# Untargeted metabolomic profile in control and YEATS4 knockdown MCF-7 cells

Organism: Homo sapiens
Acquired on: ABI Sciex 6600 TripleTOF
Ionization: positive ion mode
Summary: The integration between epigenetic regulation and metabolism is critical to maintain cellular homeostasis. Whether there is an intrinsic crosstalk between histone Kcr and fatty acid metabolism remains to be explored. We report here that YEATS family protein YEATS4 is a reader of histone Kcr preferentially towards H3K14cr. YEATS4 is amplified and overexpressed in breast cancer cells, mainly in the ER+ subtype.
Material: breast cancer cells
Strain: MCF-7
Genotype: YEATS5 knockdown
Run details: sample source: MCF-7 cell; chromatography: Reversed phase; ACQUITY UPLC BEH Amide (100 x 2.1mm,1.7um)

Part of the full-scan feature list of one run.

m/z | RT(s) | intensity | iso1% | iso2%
947.315 | 349 | 1.9e3 | - | -
1048.320 | 349 | 1.5e3 | - | -
521.146 | 349 | 1.2e4 | 24 | 6
353.089 | 349 | 1.1e4 | - | -
1025.324 | 349 | 1.1e4 | 34 | -
857.266 | 349 | 1.0e4 | 35 | 14
477.181 | 349 | 7.8e3 | 19 | -
337.123 | 349 | 6.7e3 | - | -
608.185 | 349 | 6.5e3 | 51 | -
406.148 | 349 | 6.3e3 | 18 | -
524.155 | 349 | 6.2e3 | 24 | -
692.215 | 349 | 6.0e3 | 71 | -
673.226 | 349 | 5.0e3 | 42 | -
776.246 | 349 | 4.4e3 | 64 | -
315.127 | 349 | 3.6e3 | - | -
129.662 | 349 | 3.6e3 | - | -
1193.387 | 349 | 3.5e3 | 43 | -
230.122 | 349 | 3.4e3 | - | -
860.272 | 349 | 3.2e3 | 97 | -
944.304 | 349 | 2.3e3 | 73 | -
841.286 | 349 | 2.2e3 | - | -
146.638 | 349 | 1.7e3 | - | -
532.144 | 349 | 1.7e3 | 43 | -
773.235 | 349 | 1.6e3 | 67 | -
1028.331 | 349 | 1.6e3 | 75 | -
868.260 | 349 | 1.5e3 | 65 | -
185.030 | 350 | 7.8e3 | - | -
499.164 | 350 | 5.8e3 | - | -
252.105 | 350 | 5.4e3 | - | -
375.080 | 350 | 5.4e3 | 17 | -
440.126 | 350 | 3.1e3 | 44 | -
1041.297 | 350 | 2.3e3 | 60 | -
112.042 | 350 | 2.3e3 | - | -
700.202 | 350 | 2.2e3 | 46 | -
873.240 | 350 | 2.0e3 | 49 | -
605.176 | 350 | 1.5e3 | 55 | -
784.232 | 350 | 1.5e3 | 79 | -
402.162 | 350 | 1.3e3 | - | -
207.022 | 351 | 5.2e3 | 7 | -
203.121 | 351 | 4.7e3 | - | -
705.180 | 351 | 2.5e3 | - | -
260.206 | 351 | 1.5e3 | - | -
167.026 | 351 | 1.4e3 | - | -
895.231 | 351 | 1.4e3 | - | -
86.062 | 351 | 3.4e3 | - | -
258.120 | 352 | 1.4e4 | 9 | -
92.100 | 352 | 1.1e4 | - | -
280.103 | 352 | 4.8e3 | - | -
345.089 | 352 | 3.5e3 | - | -
279.104 | 352 | 3.2e3 | - | -
73.060 | 352 | 2.8e3 | - | -
743.380 | 352 | 2.8e3 | 54 | -
215.147 | 352 | 2.6e3 | - | -
1017.322 | 352 | 2.1e3 | 49 | -
60.046 | 352 | 2.0e3 | - | -
536.187 | 352 | 1.7e3 | - | -
507.130 | 352 | 1.6e3 | - | -
448.160 | 352 | 1.5e3 | - | -
1011.308 | 352 | 1.4e3 | 48 | -
789.419 | 353 | 1.1e4 | 38 | -
479.241 | 353 | 9.2e3 | 51 | -
133.065 | 353 | 7.2e3 | 10 | -
563.268 | 353 | 7.0e3 | 45 | -
513.146 | 353 | 5.2e3 | 22 | -
88.042 | 353 | 4.3e3 | - | -
681.206 | 353 | 4.1e3 | - | -
262.139 | 353 | 3.6e3 | - | -
783.408 | 353 | 3.5e3 | 40 | -
574.262 | 353 | 3.4e3 | 55 | -
392.202 | 353 | 3.4e3 | - | -
177.031 | 353 | 3.2e3 | - | -
560.260 | 353 | 3.0e3 | 60 | -
476.234 | 353 | 2.8e3 | 57 | -
849.268 | 353 | 2.8e3 | 50 | -
290.076 | 353 | 2.6e3 | - | -
571.253 | 353 | 2.5e3 | 46 | -
155.048 | 353 | 2.4e3 | - | -
331.223 | 353 | 2.3e3 | - | -
658.293 | 353 | 2.2e3 | - | -
655.282 | 353 | 2.1e3 | 47 | -
384.220 | 353 | 2.0e3 | - | -
743.156 | 353 | 1.9e3 | 51 | -
312.059 | 353 | 1.9e3 | - | -
675.188 | 353 | 1.8e3 | - | -
957.477 | 353 | 1.8e3 | 59 | -
296.077 | 353 | 1.8e3 | - | -
406.705 | 353 | 1.7e3 | - | -
150.018 | 353 | 1.7e3 | - | -
354.091 | 353 | 1.6e3 | - | -
318.077 | 353 | 1.6e3 | - | -
644.291 | 353 | 1.5e3 | 73 | -
517.147 | 353 | 1.4e3 | - | -
174.013 | 353 | 1.3e3 | - | -
123.059 | 353 | 7.3e3 | - | -
332.110 | 353 | 3.7e3 | - | -
289.060 | 353 | 3.5e3 | - | -
490.235 | 353 | 2.6e3 | - | -
395.210 | 353 | 2.5e3 | - | -
679.385 | 353 | 2.5e3 | 84 | -
805.395 | 353 | 1.7e3 | - | -
599.378 | 353 | 1.5e3 | - | -
189.024 | 353 | 1.4e3 | - | -
310.125 | 354 | 4.1e3 | 19 | -
274.102 | 354 | 4.0e3 | - | -
292.114 | 354 | 3.1e3 | - | -
906.519 | 354 | 2.9e3 | 49 | 20
357.193 | 354 | 2.8e3 | 24 | -
288.240 | 354 | 2.8e3 | - | -
504.250 | 354 | 2.5e3 | - | -
213.107 | 354 | 2.4e3 | - | -
247.138 | 355 | 3.3e3 | - | -
350.116 | 355 | 2.4e3 | - | -
341.195 | 355 | 2.3e3 | - | -
410.180 | 355 | 1.7e3 | - | -
167.029 | 355 | 1.4e3 | - | -
227.108 | 355 | 4.9e3 | - | -
145.682 | 355 | 3.4e3 | - | -
548.323 | 356 | 5.8e3 | - | -
132.081 | 356 | 5.3e3 | - | -
126.106 | 356 | 2.9e3 | - | -
446.290 | 356 | 2.7e3 | 21 | -
187.113 | 356 | 2.5e3 | - | -
287.147 | 356 | 2.4e3 | - | -
486.321 | 356 | 1.4e3 | 44 | -
304.093 | 356 | 1.4e3 | - | -
171.101 | 357 | 6.7e3 | 14 | 48
389.228 | 357 | 5.1e3 | - | -
246.190 | 357 | 2.7e3 | - | -
208.177 | 357 | 2.4e3 | - | -
220.090 | 357 | 2.0e3 | - | -
327.179 | 357 | 1.8e3 | - | -
388.269 | 357 | 1.7e3 | - | -
96.071 | 357 | 1.4e3 | - | -
212.109 | 357 | 4.5e3 | - | -
190.124 | 357 | 3.6e3 | - | -
116.074 | 357 | 2.3e3 | - | -
1156.511 | 357 | 2.2e3 | - | -
333.099 | 357 | 1.6e3 | - | -
228.083 | 357 | 1.5e3 | - | -
385.143 | 358 | 1.2e4 | 21 | 8
257.099 | 358 | 5.9e3 | - | -
136.066 | 358 | 4.7e3 | 8 | -
255.106 | 358 | 3.8e3 | 26 | -
385.146 | 359 | 1.3e4 | 20 | 7
229.126 | 359 | 2.8e3 | - | -
176.134 | 359 | 2.0e3 | - | -
439.159 | 359 | 1.7e3 | - | -
277.107 | 359 | 1.4e3 | - | -
295.108 | 359 | 1.4e3 | - | -
128.074 | 359 | 1.3e3 | - | -
536.164 | 359 | 2.3e3 | - | -
200.047 | 359 | 1.9e3 | - | -
250.998 | 359 | 1.7e3 | - | -
422.122 | 359 | 1.5e3 | - | -
368.106 | 359 | 1.5e3 | - | -
704.222 | 359 | 1.4e3 | - | -
83.063 | 360 | 1.3e4 | - | -
93.047 | 360 | 8.4e3 | - | -
95.063 | 360 | 5.8e3 | - | -
81.047 | 360 | 3.4e3 | - | -
82.055 | 360 | 2.7e3 | - | -
138.107 | 360 | 1.9e3 | - | -
467.155 | 361 | 1.4e4 | 18 | -
483.130 | 361 | 7.5e3 | 19 | -
252.153 | 361 | 2.0e3 | - | -
816.141 | 361 | 1.7e3 | - | -
984.166 | 361 | 1.4e3 | - | -
233.121 | 361 | 1.3e3 | - | -
380.165 | 362 | 6.6e3 | - | -
816.478 | 362 | 6.2e3 | 82 | -
816.309 | 362 | 5.0e3 | 102 | -
616.220 | 362 | 4.4e3 | - | -
979.772 | 362 | 3.8e3 | - | -
816.983 | 362 | 3.6e3 | - | -
979.574 | 362 | 3.3e3 | - | -
979.971 | 362 | 3.0e3 | - | -
100.078 | 362 | 3.0e3 | - | -
700.124 | 362 | 2.5e3 | - | -
700.269 | 362 | 2.0e3 | - | -
983.968 | 362 | 1.9e3 | - | -
699.984 | 362 | 1.7e3 | - | -
820.476 | 362 | 1.7e3 | - | -
642.925 | 362 | 1.7e3 | - | -
983.769 | 362 | 1.4e3 | - | -
980.175 | 362 | 1.4e3 | - | -
873.333 | 362 | 3.8e3 | - | -
979.372 | 362 | 2.7e3 | 35 | -
756.348 | 362 | 2.2e3 | 51 | -
338.059 | 362 | 1.9e3 | - | -
702.378 | 362 | 1.5e3 | - | -
189.092 | 363 | 4.6e3 | - | -
621.251 | 363 | 4.3e3 | 99 | -
852.341 | 363 | 2.1e3 | - | -
1131.452 | 363 | 1.9e3 | - | -
627.198 | 363 | 1.9e3 | - | -
606.247 | 363 | 1.9e3 | - | -
329.019 | 363 | 1.5e3 | - | -
521.246 | 363 | 1.5e3 | - | -
512.218 | 363 | 1.5e3 | - | -
405.151 | 363 | 1.4e3 | - | -
283.120 | 364 | 1.2e4 | - | -
962.386 | 364 | 1.1e4 | 48 | -
956.371 | 364 | 9.1e3 | 27 | -
940.391 | 364 | 8.6e3 | 72 | 34
261.614 | 364 | 6.7e3 | - | -
125.003 | 364 | 6.1e3 | - | -
746.795 | 364 | 5.1e3 | - | -
199.044 | 364 | 4.2e3 | - | -
526.722 | 364 | 3.3e3 | - | -
971.394 | 364 | 2.7e3 | - | -
371.331 | 364 | 2.0e3 | - | -
418.257 | 364 | 2.0e3 | - | -
949.398 | 364 | 2.0e3 | - | -
419.239 | 364 | 1.6e3 | - | -
868.317 | 364 | 1.6e3 | - | -
356.093 | 364 | 1.2e4 | - | -
802.321 | 364 | 1.1e4 | 30 | -
654.777 | 364 | 1.1e4 | 48 | -
662.763 | 364 | 1.1e4 | 63 | -
922.891 | 364 | 9.4e3 | - | -
791.323 | 364 | 8.6e3 | - | -
1067.420 | 364 | 7.9e3 | - | -
1029.464 | 364 | 7.5e3 | - | -
522.224 | 364 | 7.4e3 | - | -
618.240 | 364 | 6.2e3 | 53 | -
442.145 | 364 | 6.1e3 | - | -
240.109 | 364 | 5.4e3 | - | -
783.332 | 364 | 4.7e3 | - | -
673.758 | 364 | 4.3e3 | 89 | -
1059.431 | 364 | 3.5e3 | - | -
749.801 | 364 | 3.3e3 | - | -
340.111 | 364 | 3.1e3 | - | -
875.358 | 364 | 3.1e3 | - | -
166.067 | 364 | 2.6e3 | - | -
593.216 | 364 | 2.4e3 | - | -
667.279 | 364 | 2.2e3 | - | -
221.575 | 364 | 2.0e3 | - | -
337.101 | 364 | 2.0e3 | - | -
306.100 | 364 | 2.0e3 | - | -
775.360 | 364 | 2.0e3 | - | -
824.314 | 364 | 1.6e3 | - | -
601.200 | 364 | 1.6e3 | - | -
405.654 | 365 | 9.8e3 | 58 | -
619.215 | 365 | 8.8e3 | - | -
361.223 | 365 | 7.3e3 | - | -
322.118 | 365 | 5.7e3 | 35 | -
513.651 | 365 | 3.4e3 | - | -
344.085 | 365 | 3.3e3 | - | -
269.104 | 365 | 2.6e3 | - | -
978.368 | 365 | 2.5e3 | - | -
204.131 | 365 | 1.6e3 | - | -
193.070 | 365 | 1.6e3 | - | -
1124.437 | 365 | 1.6e3 | - | -
758.259 | 365 | 1.6e3 | - | -
190.077 | 365 | 1.6e3 | - | -
561.179 | 365 | 1.6e3 | - | -
613.209 | 365 | 1.6e3 | - | -
900.319 | 365 | 1.6e3 | - | -
594.217 | 365 | 1.6e3 | - | -
641.199 | 366 | 8.2e3 | 35 | -
898.310 | 366 | 5.2e3 | - | -
285.124 | 366 | 4.3e3 | - | -
383.085 | 366 | 3.7e3 | - | -
721.248 | 366 | 3.4e3 | - | -
274.103 | 366 | 2.0e3 | - | -
867.326 | 366 | 2.0e3 | - | -
659.269 | 366 | 2.0e3 | - | -
851.326 | 366 | 2.0e3 | - | -
627.198 | 366 | 1.9e3 | - | -
368.082 | 366 | 1.6e3 | - | -
367.215 | 366 | 1.6e3 | - | -
384.083 | 366 | 1.1e4 | - | -
545.203 | 366 | 6.8e3 | - | -
471.174 | 366 | 5.8e3 | - | -
735.307 | 366 | 5.4e3 | - | -
237.000 | 366 | 4.2e3 | - | -
364.101 | 366 | 4.1e3 | - | -
140.006 | 366 | 4.1e3 | - | -
386.137 | 366 | 3.6e3 | - | -
640.200 | 366 | 3.5e3 | - | -
403.153 | 366 | 3.3e3 | - | -
536.187 | 366 | 3.0e3 | - | -
563.220 | 366 | 2.8e3 | - | -
910.401 | 366 | 2.0e3 | - | -
610.211 | 366 | 2.0e3 | - | -
657.168 | 366 | 2.0e3 | - | -
611.206 | 366 | 2.0e3 | - | -
624.330 | 366 | 1.6e3 | - | -
687.236 | 366 | 1.6e3 | - | -
320.104 | 367 | 9.5e3 | - | -
384.079 | 367 | 8.8e3 | - | -
455.206 | 367 | 8.3e3 | - | -
336.102 | 367 | 7.6e3 | - | -
404.144 | 367 | 4.7e3 | - | -
400.056 | 367 | 3.4e3 | - | -
71.954 | 367 | 2.3e3 | - | -
440.078 | 367 | 2.0e3 | - | -
264.049 | 367 | 2.0e3 | - | -
365.121 | 367 | 2.0e3 | - | -
272.027 | 367 | 1.6e3 | - | -
639.235 | 367 | 1.6e3 | - | -
661.231 | 367 | 1.6e3 | - | -
142.055 | 367 | 1.6e3 | - | -
115.089 | 367 | 8.5e3 | - | -
116.074 | 367 | 6.5e3 | - | -
220.075 | 367 | 6.5e3 | - | -
114.058 | 367 | 6.0e3 | - | -
250.998 | 367 | 2.8e3 | - | -
645.251 | 367 | 2.8e3 | - | -
628.368 | 367 | 2.6e3 | - | -
181.067 | 367 | 2.5e3 | - | -
266.125 | 367 | 2.5e3 | - | -
133.101 | 367 | 2.1e3 | - | -
247.100 | 367 | 1.8e3 | - | -
836.315 | 367 | 1.8e3 | - | -
214.065 | 368 | 8.4e3 | - | -
149.028 | 368 | 6.9e3 | - | -
658.405 | 368 | 5.0e3 | - | -
191.049 | 368 | 3.6e3 | - | -
842.446 | 368 | 3.0e3 | - | -
141.070 | 368 | 1.6e3 | - | -
128.074 | 368 | 1.6e3 | - | -
236.053 | 368 | 1.4e3 | - | -
98.978 | 369 | 9.5e3 | - | -
178.064 | 369 | 8.5e3 | - | -
367.081 | 369 | 4.5e3 | 22 | 43
132.081 | 369 | 3.1e3 | - | -
153.068 | 369 | 2.5e3 | - | -
724.274 | 369 | 2.2e3 | - | -
565.326 | 369 | 1.3e3 | - | -
467.155 | 369 | 8.0e3 | 25 | -
517.153 | 369 | 6.4e3 | - | -
429.262 | 369 | 4.3e3 | - | -
495.168 | 369 | 3.5e3 | - | -
483.131 | 369 | 3.3e3 | - | -
1107.666 | 369 | 2.0e3 | - | -
462.198 | 369 | 2.0e3 | - | -
554.337 | 369 | 1.8e3 | - | -
625.359 | 369 | 1.7e3 | - | -
754.197 | 369 | 1.7e3 | - | -
274.101 | 369 | 1.3e3 | - | -
304.174 | 370 | 1.1e4 | - | -
320.049 | 370 | 8.1e3 | 16 | -
211.152 | 370 | 5.0e3 | - | -
101.074 | 370 | 3.9e3 | - | -
242.068 | 370 | 3.2e3 | - | -
981.137 | 370 | 2.5e3 | - | -
342.031 | 370 | 2.2e3 | - | -
398.219 | 370 | 1.9e3 | - | -
357.263 | 370 | 1.8e3 | - | -
109.079 | 370 | 1.8e3 | - | -
826.539 | 370 | 1.7e3 | 71 | -
915.528 | 370 | 1.5e3 | - | -
972.186 | 370 | 1.3e3 | - | -
690.167 | 371 | 8.2e3 | 19 | -
475.101 | 371 | 8.0e3 | 13 | -
921.201 | 371 | 8.0e3 | 34 | -
943.182 | 371 | 7.9e3 | 24 | -
965.164 | 371 | 7.7e3 | 30 | -
668.184 | 371 | 6.6e3 | - | -
173.027 | 371 | 6.1e3 | - | -
706.135 | 371 | 5.7e3 | - | -
176.999 | 371 | 5.7e3 | - | -
429.075 | 371 | 5.5e3 | - | -
644.141 | 371 | 5.5e3 | - | -
88.041 | 371 | 5.4e3 | - | -
899.217 | 371 | 4.8e3 | - | -
469.085 | 371 | 4.6e3 | - | -
712.152 | 371 | 4.5e3 | - | -
439.122 | 371 | 4.5e3 | 17 | -
646.202 | 371 | 4.4e3 | - | -
62.062 | 371 | 3.5e3 | - | -
728.120 | 371 | 2.9e3 | - | -
461.104 | 371 | 2.7e3 | - | -
497.083 | 371 | 2.3e3 | - | -
413.773 | 371 | 2.3e3 | 40 | -
314.044 | 371 | 2.2e3 | - | -
666.120 | 371 | 2.2e3 | - | -
125.094 | 371 | 2.0e3 | - | -
313.128 | 371 | 1.9e3 | - | -
959.153 | 371 | 1.7e3 | - | -
389.067 | 371 | 1.7e3 | - | -
273.094 | 371 | 1.5e3 | - | -
1196.205 | 371 | 1.4e3 | - | -
684.148 | 371 | 8.2e3 | - | -
883.250 | 371 | 8.0e3 | - | -
905.229 | 371 | 5.5e3 | - | -
927.214 | 371 | 5.2e3 | - | -
676.167 | 371 | 3.8e3 | - | -
687.158 | 371 | 3.6e3 | - | -
1158.250 | 371 | 2.9e3 | - | -
476.254 | 371 | 1.5e3 | - | -
709.145 | 371 | 1.4e3 | - | -
401.079 | 372 | 5.2e3 | - | -
949.193 | 372 | 4.3e3 | - | -
233.085 | 372 | 4.1e3 | - | -
734.135 | 372 | 3.3e3 | 21 | -
971.188 | 372 | 2.8e3 | - | -
203.056 | 372 | 2.7e3 | - | -
701.883 | 372 | 1.7e3 | 129 | -
